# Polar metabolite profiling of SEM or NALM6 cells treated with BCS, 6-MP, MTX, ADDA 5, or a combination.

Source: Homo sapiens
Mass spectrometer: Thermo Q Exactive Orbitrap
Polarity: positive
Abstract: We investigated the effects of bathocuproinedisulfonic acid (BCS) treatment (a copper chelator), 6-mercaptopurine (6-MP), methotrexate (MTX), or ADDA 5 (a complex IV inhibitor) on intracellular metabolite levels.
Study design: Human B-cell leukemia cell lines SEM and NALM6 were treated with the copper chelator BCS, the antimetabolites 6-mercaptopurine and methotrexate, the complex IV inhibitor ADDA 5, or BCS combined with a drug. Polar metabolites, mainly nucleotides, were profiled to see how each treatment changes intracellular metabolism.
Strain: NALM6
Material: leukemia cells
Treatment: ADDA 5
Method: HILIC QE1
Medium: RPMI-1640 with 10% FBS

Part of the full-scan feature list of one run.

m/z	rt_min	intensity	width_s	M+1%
76.039	0.14	5.6e5	6	-
85.076	0.14	5.4e5	6	-
102.055	0.14	2.5e5	43	-
96.068	0.16	9.3e4	7	-
188.128	0.16	3.8e4	6	-
119.081	0.19	1.5e5	13	-
126.093	0.21	6.1e5	18	-
124.097	0.21	3.9e5	7	-
123.447	0.21	1.7e5	12	-
164.101	0.21	1.0e5	15	-
154.097	0.21	7.8e4	25	-
198.017	0.21	6.4e4	37	-
171.087	0.21	5.2e4	12	-
156.065	0.21	4.9e4	19	-
219.135	0.21	4.9e4	12	-
151.096	0.21	4.6e4	15	-
76.039	0.26	3.9e5	7	-
165.065	0.26	8.3e4	10	-
142.061	0.26	6.1e4	12	-
113.107	0.29	5.6e5	66	-
82.052	0.29	2.9e5	13	-
159.149	0.29	1.8e5	28	-
196.016	0.29	1.4e5	34	-
98.075	0.29	1.4e5	19	-
129.065	0.29	6.9e4	49	-
143.081	0.29	6.5e4	16	-
210.094	0.29	6.4e4	25	-
130.086	0.29	6.4e4	33	-
216.086	0.29	6.2e4	24	-
82.048	0.29	5.9e4	12	-
187.180	0.29	5.3e4	22	-
73.040	0.29	5.2e4	15	-
179.112	0.29	4.4e4	24	-
143.154	0.31	2.9e5	18	-
193.143	0.31	7.0e4	9	-
200.128	0.31	3.9e4	12	-
158.165	0.34	6.2e4	10	-
161.096	0.34	5.5e4	37	-
305.140	0.36	5.6e4	7	-
156.096	0.36	4.7e4	13	-
440.942	0.39	4.1e4	13	-
300.216	0.39	3.9e4	24	-
205.060	0.39	3.2e4	7	-
329.004	0.41	4.9e4	10	-
85.076	0.44	3.0e5	34	-
166.049	0.44	6.5e4	12	-
459.415	0.46	5.2e4	15	-
665.458	0.46	4.8e4	15	-
154.990	0.49	2.8e5	43	-
126.055	0.49	8.3e4	19	-
239.012	0.49	7.3e4	81	-
225.196	0.49	6.0e4	65	-
169.060	0.49	4.6e4	21	-
185.055	0.49	3.7e4	19	-
107.060	0.51	2.0e5	9	-
236.110	0.51	9.9e4	28	-
96.068	0.51	8.8e4	12	-
98.068	0.51	8.4e4	10	-
142.061	0.51	6.7e4	34	-
165.029	0.51	6.2e4	16	-
137.065	0.51	6.2e4	30	-
164.143	0.51	5.5e4	30	-
180.029	0.51	5.3e4	10	-
307.266	0.51	5.0e4	16	-
88.021	0.51	4.9e4	33	-
268.091	0.51	4.1e4	7	-
211.071	0.51	3.9e4	15	-
254.120	0.54	2.1e5	24	-
125.094	0.54	9.6e4	21	-
144.138	0.54	7.7e4	19	-
436.341	0.54	6.7e4	12	-
512.284	0.54	6.6e4	16	-
227.175	0.54	5.1e4	58	-
272.098	0.54	4.9e4	15	-
176.139	0.54	4.8e4	18	-
92.034	0.54	4.0e4	9	-
248.091	0.54	3.9e4	7	-
448.232	0.54	3.5e4	12	-
372.346	0.54	3.5e4	15	-
82.052	0.56	4.7e5	12	-
124.078	0.56	3.7e5	7	-
302.247	0.56	1.0e5	15	-
196.060	0.56	6.2e4	28	-
141.085	0.56	6.0e4	12	-
150.018	0.56	5.8e4	15	-
165.077	0.56	5.8e4	19	-
209.153	0.56	5.7e4	25	-
164.034	0.56	5.2e4	9	-
157.060	0.56	4.2e4	12	-
124.049	0.59	3.9e5	19	-
124.070	0.59	1.0e5	18	-
242.211	0.61	4.7e4	12	-
144.076	0.66	5.1e4	12	-
152.047	0.69	5.9e4	18	-
282.143	0.69	4.8e4	12	-
97.991	0.69	4.3e4	16	-
124.095	0.71	3.9e5	10	-
193.060	0.71	1.3e5	22	-
279.101	0.71	7.4e4	37	-
282.115	0.71	6.4e4	31	-
